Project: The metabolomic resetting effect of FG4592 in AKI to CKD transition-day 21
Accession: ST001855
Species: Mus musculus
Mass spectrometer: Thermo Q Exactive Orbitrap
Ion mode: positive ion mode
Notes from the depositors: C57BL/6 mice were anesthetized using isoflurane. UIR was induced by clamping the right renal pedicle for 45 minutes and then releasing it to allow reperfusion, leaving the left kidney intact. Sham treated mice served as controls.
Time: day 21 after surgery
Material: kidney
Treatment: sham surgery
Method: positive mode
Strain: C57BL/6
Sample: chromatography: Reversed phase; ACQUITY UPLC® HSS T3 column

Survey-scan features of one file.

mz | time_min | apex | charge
222.1 | 8.15 | 2.5e5 | -
172.2 | 8.15 | 2.5e5 | -
238.1 | 8.15 | 2.1e5 | -
113.0 | 8.18 | 1.3e6 | -
144.1 | 8.18 | 5.1e5 | -
187.1 | 8.18 | 3.6e5 | -
206.1 | 8.18 | 3.1e5 | -
100.1 | 8.18 | 2.6e5 | -
139.0 | 8.18 | 2.1e5 | -
170.1 | 8.20 | 4.2e5 | -
139.1 | 8.20 | 2.9e5 | -
211.1 | 8.20 | 2.8e5 | -
172.1 | 8.20 | 2.6e5 | -
316.2 | 8.23 | 2.0e6 | -
172.1 | 8.23 | 1.3e6 | 1
144.1 | 8.23 | 9.4e5 | -
153.1 | 8.23 | 2.2e5 | -
200.0 | 8.26 | 1.3e6 | 1
170.1 | 8.26 | 1.3e6 | -
123.1 | 8.26 | 1.2e6 | -
172.1 | 8.26 | 9.9e5 | 1
114.1 | 8.26 | 8.2e5 | -
188.1 | 8.26 | 7.6e5 | 1
210.1 | 8.26 | 7.5e5 | -
120.1 | 8.26 | 6.5e5 | -
142.1 | 8.26 | 5.0e5 | -
233.2 | 8.26 | 4.1e5 | -
128.1 | 8.26 | 3.8e5 | -
84.1 | 8.26 | 3.2e5 | -
221.1 | 8.26 | 3.0e5 | -
125.1 | 8.26 | 2.4e5 | -
180.1 | 8.26 | 2.2e5 | -
149.1 | 8.26 | 2.1e5 | -
144.1 | 8.28 | 1.0e6 | -
187.1 | 8.28 | 3.6e5 | -
89.5 | 8.28 | 3.4e5 | -
205.1 | 8.31 | 2.2e6 | -
332.9 | 8.31 | 1.0e6 | -
127.1 | 8.31 | 6.5e5 | -
333.2 | 8.31 | 6.0e5 | -
107.1 | 8.31 | 5.2e5 | -
167.0 | 8.31 | 4.8e5 | -
208.1 | 8.31 | 3.1e5 | -
237.2 | 8.31 | 3.0e5 | -
141.1 | 8.31 | 2.9e5 | -
167.1 | 8.31 | 2.8e5 | -
225.1 | 8.31 | 2.6e5 | -
200.2 | 8.31 | 2.1e5 | -
128.1 | 8.33 | 1.1e6 | -
136.1 | 8.33 | 9.5e5 | -
146.1 | 8.33 | 5.8e5 | -
138.1 | 8.33 | 4.8e5 | -
151.1 | 8.33 | 4.8e5 | -
224.1 | 8.33 | 3.4e5 | -
192.1 | 8.33 | 2.9e5 | -
185.1 | 8.33 | 2.8e5 | -
191.1 | 8.33 | 2.7e5 | -
197.1 | 8.33 | 2.3e5 | -
194.1 | 8.36 | 2.5e6 | 1
205.1 | 8.36 | 2.3e6 | -
113.0 | 8.36 | 1.5e6 | -
200.0 | 8.36 | 1.2e6 | -
224.1 | 8.36 | 7.9e5 | -
140.1 | 8.36 | 3.5e5 | -
169.1 | 8.36 | 2.9e5 | -
119.1 | 8.36 | 2.8e5 | -
195.1 | 8.36 | 2.4e5 | -
194.1 | 8.38 | 2.1e6 | 1
136.1 | 8.38 | 8.5e5 | -
102.1 | 8.41 | 1.9e6 | -
129.1 | 8.41 | 9.5e5 | -
172.2 | 8.41 | 2.4e5 | -
114.1 | 8.43 | 4.8e5 | -
211.1 | 8.43 | 4.8e5 | -
185.1 | 8.43 | 2.4e5 | -
302.1 | 8.45 | 2.3e5 | -
132.1 | 8.48 | 3.8e6 | 1
166.1 | 8.48 | 1.2e6 | 1
107.1 | 8.48 | 5.0e5 | -
128.1 | 8.48 | 3.8e5 | -
187.1 | 8.48 | 3.1e5 | -
155.0 | 8.50 | 3.5e6 | 1
137.0 | 8.50 | 2.5e6 | 1
205.1 | 8.50 | 2.1e6 | -
136.1 | 8.50 | 1.0e6 | -
129.1 | 8.50 | 8.6e5 | -
194.1 | 8.50 | 7.3e5 | -
174.1 | 8.50 | 4.8e5 | -
141.1 | 8.50 | 3.0e5 | -
119.1 | 8.50 | 2.9e5 | -
200.0 | 8.53 | 1.2e6 | -
105.0 | 8.53 | 1.2e6 | -
216.1 | 8.53 | 4.8e5 | -
216.1 | 8.53 | 3.2e5 | -
125.1 | 8.53 | 2.6e5 | -
263.1 | 8.53 | 2.5e5 | -
160.1 | 8.53 | 2.5e5 | -
357.2 | 8.56 | 3.2e6 | 1
713.4 | 8.56 | 1.6e6 | 1
186.1 | 8.56 | 1.4e6 | -
357.7 | 8.56 | 1.3e6 | -
191.1 | 8.56 | 2.5e5 | -
172.1 | 8.56 | 2.5e5 | -
204.1 | 8.58 | 2.0e6 | -
127.1 | 8.58 | 6.1e5 | -
169.1 | 8.61 | 2.9e5 | -
102.1 | 8.63 | 1.0e6 | -
111.0 | 8.63 | 8.4e5 | -
158.1 | 8.63 | 2.1e5 | -
316.2 | 8.66 | 3.7e6 | 1
200.0 | 8.66 | 1.3e6 | -
123.1 | 8.66 | 1.2e6 | -
144.1 | 8.66 | 1.2e6 | -
146.1 | 8.66 | 4.9e5 | -
221.1 | 8.66 | 3.3e5 | -
111.1 | 8.66 | 3.3e5 | -
154.0 | 8.66 | 3.0e5 | -
266.1 | 8.66 | 2.6e5 | -
100.1 | 8.66 | 2.2e5 | -
137.0 | 8.69 | 2.9e6 | 1
205.1 | 8.69 | 2.3e6 | -
116.1 | 8.69 | 2.2e6 | 1
171.1 | 8.69 | 2.2e6 | 1
158.1 | 8.69 | 1.8e6 | 1
113.0 | 8.69 | 1.6e6 | -
199.2 | 8.69 | 1.3e6 | -
128.1 | 8.69 | 1.2e6 | -
205.1 | 8.69 | 7.6e5 | -
114.1 | 8.69 | 5.5e5 | -
151.1 | 8.69 | 4.8e5 | -
84.1 | 8.69 | 4.2e5 | -
140.1 | 8.69 | 2.7e5 | -
226.1 | 8.69 | 2.4e5 | -
179.1 | 8.69 | 2.3e5 | -
166.1 | 8.71 | 1.4e6 | -
102.1 | 8.71 | 1.3e6 | -
110.5 | 8.71 | 3.9e5 | -
125.1 | 8.71 | 2.7e5 | -
221.1 | 8.71 | 2.7e5 | -
163.0 | 8.71 | 2.5e5 | -
306.2 | 8.74 | 2.3e6 | -
244.1 | 8.74 | 1.2e6 | 1
129.1 | 8.74 | 4.1e5 | -
226.1 | 8.74 | 2.1e5 | -
136.1 | 8.76 | 1.0e6 | -
198.1 | 8.76 | 8.9e5 | -
193.0 | 8.76 | 5.4e5 | -
233.1 | 8.79 | 2.1e6 | 1
130.1 | 8.79 | 9.0e5 | -
194.1 | 8.79 | 4.0e5 | -
99.1 | 8.79 | 2.4e5 | -
167.1 | 8.79 | 2.2e5 | -
650.9 | 8.79 | 2.2e5 | -
199.1 | 8.81 | 2.6e6 | -
171.1 | 8.81 | 2.0e6 | 1
172.1 | 8.81 | 1.2e6 | 1
90.5 | 8.81 | 3.1e5 | -
181.1 | 8.81 | 3.0e5 | -
91.1 | 8.81 | 3.0e5 | -
217.2 | 8.81 | 2.6e5 | -
155.1 | 8.81 | 2.3e5 | -
845.9 | 8.81 | 2.2e5 | -
651.0 | 8.81 | 2.1e5 | -
205.1 | 8.84 | 2.2e6 | 1
88.1 | 8.84 | 4.2e5 | -
846.1 | 8.84 | 3.5e5 | -
140.0 | 8.84 | 2.6e5 | -
705.4 | 8.84 | 2.5e5 | -
125.1 | 8.84 | 2.5e5 | -
168.1 | 8.84 | 2.3e5 | -
113.0 | 8.86 | 1.4e6 | -
143.1 | 8.86 | 7.3e5 | -
151.1 | 8.86 | 4.1e5 | -
705.4 | 8.86 | 3.7e5 | -
252.2 | 8.86 | 2.8e5 | -
846.1 | 8.86 | 2.4e5 | -
650.9 | 8.86 | 2.2e5 | -
171.1 | 8.88 | 2.1e6 | -
107.1 | 8.88 | 5.3e5 | -
705.2 | 8.88 | 5.2e5 | -
705.1 | 8.88 | 5.2e5 | -
174.1 | 8.88 | 4.1e5 | -
84.1 | 8.88 | 4.0e5 | -
769.1 | 8.88 | 3.3e5 | -
141.1 | 8.88 | 3.1e5 | -
705.0 | 8.88 | 2.6e5 | -
746.2 | 8.88 | 2.4e5 | -
705.1 | 8.91 | 4.1e5 | -
769.1 | 8.91 | 3.8e5 | -
110.5 | 8.91 | 3.7e5 | -
166.0 | 8.91 | 3.4e5 | -
651.1 | 8.91 | 2.9e5 | -
171.1 | 8.94 | 2.3e6 | -
200.0 | 8.94 | 1.1e6 | -
157.0 | 8.94 | 4.2e5 | -
128.1 | 8.94 | 3.3e5 | -
169.1 | 8.94 | 2.6e5 | -
140.1 | 8.94 | 2.6e5 | -
117.1 | 8.94 | 2.5e5 | -
689.0 | 8.94 | 2.1e5 | -
204.1 | 8.96 | 3.4e6 | -
111.1 | 8.96 | 1.2e6 | 1
120.1 | 8.96 | 9.1e5 | -
194.1 | 8.96 | 7.2e5 | -
705.3 | 8.96 | 4.4e5 | -
814.1 | 8.96 | 4.2e5 | -
187.1 | 8.96 | 3.4e5 | -
846.0 | 8.96 | 2.6e5 | -
755.1 | 8.96 | 2.6e5 | -
133.1 | 8.96 | 2.5e5 | -
211.1 | 8.96 | 2.3e5 | -
137.1 | 8.96 | 2.2e5 | -
205.1 | 8.99 | 2.4e6 | -
114.1 | 8.99 | 1.0e6 | -
208.1 | 8.99 | 6.2e5 | -
746.2 | 8.99 | 3.2e5 | -
769.0 | 8.99 | 2.9e5 | 1
237.2 | 8.99 | 2.4e5 | -
183.1 | 8.99 | 2.4e5 | -
746.3 | 8.99 | 2.4e5 | -
814.1 | 8.99 | 2.1e5 | -
154.1 | 8.99 | 2.1e5 | -
120.1 | 9.01 | 1.4e6 | -
146.1 | 9.01 | 4.2e5 | -
230.1 | 9.01 | 3.6e5 | -
191.1 | 9.01 | 2.9e5 | -
168.1 | 9.01 | 2.5e5 | -
174.1 | 9.04 | 1.3e6 | 1
101.1 | 9.04 | 4.1e5 | -
830.4 | 9.04 | 2.1e5 | -
130.2 | 9.06 | 2.4e6 | -
174.1 | 9.06 | 1.9e6 | 1
200.0 | 9.06 | 1.2e6 | -
754.9 | 9.06 | 3.1e5 | -
169.1 | 9.06 | 3.0e5 | -
377.1 | 9.06 | 2.8e5 | -
156.1 | 9.06 | 2.4e5 | -
99.1 | 9.06 | 2.4e5 | -
746.3 | 9.06 | 2.3e5 | -
922.8 | 9.06 | 2.2e5 | -
814.1 | 9.06 | 2.1e5 | -
220.1 | 9.09 | 1.9e6 | 1
301.1 | 9.09 | 1.0e6 | -
174.1 | 9.09 | 6.7e5 | -
107.1 | 9.09 | 5.2e5 | 1
151.1 | 9.09 | 4.6e5 | -
769.2 | 9.09 | 3.2e5 | -
746.4 | 9.09 | 2.9e5 | -
651.2 | 9.09 | 2.5e5 | -
922.6 | 9.09 | 2.2e5 | -
132.1 | 9.11 | 3.8e6 | -
238.1 | 9.11 | 3.8e6 | -
171.1 | 9.11 | 2.3e6 | -
166.1 | 9.11 | 1.5e6 | 1
192.1 | 9.11 | 6.6e5 | -
171.1 | 9.11 | 6.2e5 | -
157.0 | 9.11 | 4.0e5 | -
140.0 | 9.11 | 3.3e5 | -
746.6 | 9.11 | 3.1e5 | -
169.1 | 9.11 | 3.0e5 | -
197.1 | 9.11 | 2.5e5 | -
830.3 | 9.11 | 2.5e5 | -
109.1 | 9.11 | 2.5e5 | -
154.1 | 9.11 | 2.1e5 | -
101.1 | 9.14 | 1.9e6 | -
120.1 | 9.14 | 1.3e6 | 1
88.1 | 9.14 | 4.0e5 | -
814.3 | 9.14 | 3.3e5 | -
179.1 | 9.16 | 2.8e6 | -
144.1 | 9.16 | 1.2e6 | -
123.1 | 9.16 | 1.1e6 | -
104.1 | 9.16 | 9.4e5 | -
122.5 | 9.16 | 5.0e5 | -
151.1 | 9.16 | 4.4e5 | 1
130.5 | 9.16 | 3.2e5 | -
141.1 | 9.16 | 3.2e5 | -
139.0 | 9.16 | 2.5e5 | -
769.3 | 9.16 | 2.3e5 | -
155.1 | 9.16 | 2.1e5 | -
128.1 | 9.19 | 1.2e6 | -
136.1 | 9.19 | 1.0e6 | 1
119.1 | 9.19 | 2.9e5 | -
746.5 | 9.19 | 2.9e5 | -
689.1 | 9.19 | 2.8e5 | -
769.2 | 9.19 | 2.5e5 | -
125.1 | 9.19 | 2.3e5 | -
830.5 | 9.19 | 2.2e5 | -
132.1 | 9.21 | 3.7e6 | 1
200.1 | 9.21 | 3.2e6 | 1
186.1 | 9.21 | 4.0e5 | -
222.1 | 9.21 | 3.2e5 | -
185.1 | 9.21 | 2.6e5 | -
769.4 | 9.21 | 2.2e5 | -
236.2 | 9.24 | 4.1e5 | -
205.1 | 9.26 | 2.1e6 | 1
144.1 | 9.26 | 1.1e6 | -
315.1 | 9.26 | 1.1e6 | -
114.1 | 9.26 | 1.1e6 | -
200.1 | 9.26 | 9.9e5 | 1
132.1 | 9.29 | 3.9e6 | 1
194.1 | 9.29 | 6.5e5 | -
113.0 | 9.31 | 1.3e6 | -
755.0 | 9.31 | 3.2e5 | -
100.1 | 9.31 | 2.8e5 | -
178.0 | 9.31 | 2.5e5 | -
199.2 | 9.34 | 1.3e6 | -
123.1 | 9.34 | 1.2e6 | -
128.1 | 9.34 | 1.1e6 | -
151.1 | 9.34 | 4.4e5 | -
171.1 | 9.36 | 2.0e6 | 1
144.1 | 9.36 | 1.2e6 | -
194.1 | 9.36 | 7.6e5 | -
131.1 | 9.36 | 4.9e5 | -
185.1 | 9.36 | 2.4e5 | -
746.6 | 9.36 | 2.1e5 | -
171.1 | 9.39 | 2.1e6 | 1
361.1 | 9.39 | 2.0e6 | -
128.1 | 9.39 | 1.0e6 | -
109.1 | 9.39 | 8.8e5 | -
208.1 | 9.39 | 7.2e5 | -
151.1 | 9.39 | 3.7e5 | -
127.1 | 9.39 | 3.5e5 | -
237.2 | 9.39 | 2.7e5 | -
187.1 | 9.39 | 2.7e5 | -
436.2 | 9.39 | 2.4e5 | -
154.1 | 9.39 | 2.4e5 | -
222.1 | 9.39 | 2.2e5 | -
200.1 | 9.41 | 6.8e5 | -
814.0 | 9.41 | 2.9e5 | -
191.1 | 9.41 | 2.9e5 | -
139.1 | 9.41 | 2.1e5 | -
218.1 | 9.44 | 1.6e6 | -
119.1 | 9.44 | 2.8e5 | -
132.1 | 9.47 | 3.5e6 | -
111.1 | 9.47 | 1.1e6 | -
144.1 | 9.47 | 1.1e6 | -
129.1 | 9.47 | 1.0e6 | -
165.1 | 9.47 | 4.9e5 | -
226.1 | 9.47 | 3.4e5 | -
187.1 | 9.47 | 3.1e5 | -
90.5 | 9.47 | 2.6e5 | -
117.1 | 9.47 | 2.3e5 | -
200.2 | 9.47 | 2.2e5 | -
171.1 | 9.49 | 2.0e6 | -
141.1 | 9.49 | 3.7e5 | -
150.1 | 9.49 | 3.0e5 | -
206.1 | 9.49 | 2.8e5 | -
132.1 | 9.52 | 3.6e6 | -
190.0 | 9.52 | 2.5e6 | 1
123.1 | 9.52 | 1.2e6 | -
128.1 | 9.52 | 1.1e6 | -
101.1 | 9.52 | 6.2e5 | -
238.1 | 9.52 | 5.1e5 | -
132.1 | 9.52 | 5.1e5 | -
112.0 | 9.52 | 4.2e5 | -
211.1 | 9.52 | 2.3e5 | -
202.1 | 9.54 | 2.4e5 | -
149.1 | 9.54 | 2.4e5 | -
137.0 | 9.57 | 2.6e6 | -
199.2 | 9.57 | 1.1e6 | -
194.1 | 9.57 | 7.4e5 | -
130.1 | 9.57 | 6.4e5 | -
237.2 | 9.57 | 2.5e5 | -
98.0 | 9.57 | 2.1e5 | -
223.1 | 9.59 | 5.6e5 | -
186.1 | 9.59 | 3.5e5 | -
169.1 | 9.59 | 2.8e5 | -
171.1 | 9.62 | 2.2e6 | 1
114.1 | 9.62 | 1.5e6 | -
167.0 | 9.62 | 4.6e5 | -
167.1 | 9.62 | 2.7e5 | -
705.0 | 9.62 | 2.2e5 | -
146.1 | 9.64 | 4.5e5 | -
152.1 | 9.64 | 2.7e5 | -
206.1 | 9.66 | 3.8e6 | 1
190.1 | 9.66 | 2.2e6 | 1
171.1 | 9.66 | 2.2e6 | 1
127.1 | 9.66 | 6.1e5 | -
187.1 | 9.66 | 3.9e5 | -
144.1 | 9.66 | 3.5e5 | -
262.2 | 9.66 | 3.2e5 | -
689.2 | 9.66 | 2.4e5 | -
199.1 | 9.66 | 2.2e5 | -
174.2 | 9.69 | 3.4e6 | -
128.1 | 9.69 | 1.2e6 | -
242.1 | 9.69 | 1.0e6 | -
217.2 | 9.69 | 2.9e5 | -
162.1 | 9.69 | 2.2e5 | -
110.5 | 9.71 | 5.2e5 | -
151.1 | 9.71 | 3.8e5 | -
191.1 | 9.71 | 2.9e5 | -
301.1 | 9.74 | 1.1e6 | -
200.0 | 9.74 | 1.1e6 | -
197.1 | 9.74 | 4.4e5 | -
112.0 | 9.74 | 4.2e5 | -
206.1 | 9.74 | 3.0e5 | -
133.1 | 9.74 | 2.2e5 | -
171.1 | 9.76 | 2.2e6 | -
146.1 | 9.76 | 4.1e5 | -
120.1 | 9.76 | 2.9e5 | -
